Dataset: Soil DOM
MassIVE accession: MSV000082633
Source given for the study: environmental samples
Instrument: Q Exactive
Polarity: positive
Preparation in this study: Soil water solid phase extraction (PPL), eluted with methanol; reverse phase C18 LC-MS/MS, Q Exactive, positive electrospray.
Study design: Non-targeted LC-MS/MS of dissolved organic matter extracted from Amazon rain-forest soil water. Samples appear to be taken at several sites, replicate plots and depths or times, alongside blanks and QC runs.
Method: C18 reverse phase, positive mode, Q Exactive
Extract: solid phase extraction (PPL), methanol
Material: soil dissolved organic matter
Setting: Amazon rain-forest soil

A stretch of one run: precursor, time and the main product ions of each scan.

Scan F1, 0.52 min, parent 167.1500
#1 84.9594;100
#2 102.9698;26
#3 120.9803;16
#4 125.9855;3
#5 143.9962;7
#6 167.1535;49

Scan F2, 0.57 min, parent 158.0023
#1 78.9969;11
#2 97.0072;44
#3 106.9915;56
#4 111.9678;4
#5 125.0020;100
#6 148.0178;2
#7 158.0022;3

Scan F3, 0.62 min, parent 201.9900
#1 78.9969;13
#2 97.0073;83
#3 102.0127;3
#4 120.0231;38
#5 130.0075;75
#6 143.0309;4
#7 148.0179;100
#8 150.9811;3
#9 160.9287;3
#10 168.9924;2
#11 196.9871;3

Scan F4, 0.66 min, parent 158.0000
#1 78.9969;10
#2 84.9594;3
#3 97.0072;48
#4 98.0598;2
#5 98.0962;2
#6 102.0909;3
#7 106.9915;55
#8 112.0754;2
#9 114.0910;3
#10 123.1161;3
#11 125.0020;100
#12 134.9721;2
#13 140.1062;3
#14 148.0180;2
#15 158.0023;2

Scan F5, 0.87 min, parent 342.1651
#1 85.0281;4
#2 97.0281;2
#3 99.0437;2
#4 127.0384;2
#5 129.0540;2
#6 269.1120;100
#7 324.1107;4
#8 324.1466;2
#9 342.1616;31

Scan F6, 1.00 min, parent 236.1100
#1 117.0540;5
#2 159.0646;100
#3 176.1060;6
#4 192.0997;2
#5 218.0941;5
#6 218.1151;15

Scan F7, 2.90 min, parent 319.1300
#1 98.0596;1
#2 159.0805;1
#3 257.1270;2
#4 259.1055;1
#5 261.1296;14
#6 283.1039;1
#7 301.0822;1
#8 301.1158;3
#9 301.1486;1
#10 319.1336;100

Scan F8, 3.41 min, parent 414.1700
#1 243.1011;22
#2 245.1163;26
#3 259.0939;13
#4 273.1105;27
#5 287.0930;19
#6 287.1267;33
#7 297.1119;13
#8 301.1044;23
#9 315.0864;13
#10 315.1209;41
#11 319.1168;23
#12 333.0941;36
#13 333.1322;41
#14 343.1165;31
#15 351.1068;32
#16 351.1428;30
#17 361.0894;27
#18 361.1272;71
#19 379.0935;65
#20 379.1413;100
#21 397.1042;16
#22 397.1518;48

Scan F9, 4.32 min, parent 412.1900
#1 243.1009;23
#2 271.1313;26
#3 285.1111;20
#4 285.1465;26
#5 289.1054;21
#6 295.1306;23
#7 303.1206;32
#8 313.1046;24
#9 313.1413;41
#10 317.1007;21
#11 317.1370;24
#12 331.1153;49
#13 331.1524;55
#14 341.1375;31
#15 349.1253;52
#16 349.1618;31
#17 359.1100;43
#18 359.1472;75
#19 377.1206;100
#20 377.1584;88
#21 395.1264;62
#22 395.1779;48

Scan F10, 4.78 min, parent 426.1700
#1 243.1010;25
#2 257.1154;31
#3 285.1100;35
#4 299.1266;33
#5 303.1210;39
#6 309.1468;25
#7 317.1371;37
#8 327.1213;32
#9 327.1581;39
#10 331.1156;41
#11 345.1316;66
#12 345.1688;33
#13 349.1276;26
#14 355.1172;34
#15 355.1535;30
#16 363.1424;64
#17 373.1242;57
#18 373.1671;60
#19 391.1361;100
#20 391.1750;82
#21 409.1459;86
#22 426.1740;51

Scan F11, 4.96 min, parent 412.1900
#1 243.1363;20
#2 257.1166;22
#3 271.1304;20
#4 285.1462;23
#5 289.1415;21
#6 299.1262;24
#7 303.1205;25
#8 303.1580;19
#9 313.1413;27
#10 317.0998;21
#11 317.1361;26
#12 331.1149;28
#13 331.1527;55
#14 335.1481;21
#15 349.1278;31
#16 349.1657;45
#17 359.1102;19
#18 359.1469;71
#19 377.1202;55
#20 377.1579;100
#21 395.1225;40
#22 395.1743;53

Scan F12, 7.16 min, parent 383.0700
#1 287.1179;2
#2 288.1242;5
#3 289.1318;74
#4 303.1471;12
#5 383.0735;100

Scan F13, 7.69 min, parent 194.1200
#1 107.0487;3
#2 130.0165;1
#3 135.0434;51
#4 194.1166;100

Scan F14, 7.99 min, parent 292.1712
#1 100.0752;11
#2 156.1377;100
#3 292.1711;10

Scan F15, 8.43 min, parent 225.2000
#1 83.0852;14
#2 100.1115;100
#3 143.1171;19

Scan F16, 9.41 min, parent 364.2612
#1 151.9491;5
#2 155.1535;100
#3 237.2316;28
#4 286.9089;4
#5 319.2018;41

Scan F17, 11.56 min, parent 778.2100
#1 91.0569;41
#2 149.0443;5
#3 167.0547;16
#4 223.0630;70
#5 225.0418;39
#6 227.0227;4
#7 268.9763;7
#8 281.0493;13
#9 283.0299;5
#10 285.0078;32
#11 297.0811;5
#12 299.0600;89
#13 303.0168;4
#14 336.3926;3
#15 355.0684;100
#16 359.0265;42
#17 371.0994;20
#18 373.0788;15
#19 429.0895;30
#20 470.9432;3
#21 574.9871;3
#22 753.5181;3

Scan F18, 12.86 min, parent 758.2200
#1 91.0570;33
#2 149.0437;14
#3 167.0548;32
#4 221.0831;4
#5 225.0414;19
#6 239.0936;24
#7 281.0492;11
#8 283.0290;8
#9 285.0090;4
#10 299.0599;100
#11 341.0158;2
#12 342.9987;3
#13 344.9734;16
#14 355.0675;17
#15 359.0275;34
#16 415.0339;11
#17 429.0862;13
#18 503.0987;3

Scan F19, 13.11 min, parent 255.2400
#1 130.1585;100
#2 156.1377;12
#3 255.2419;51
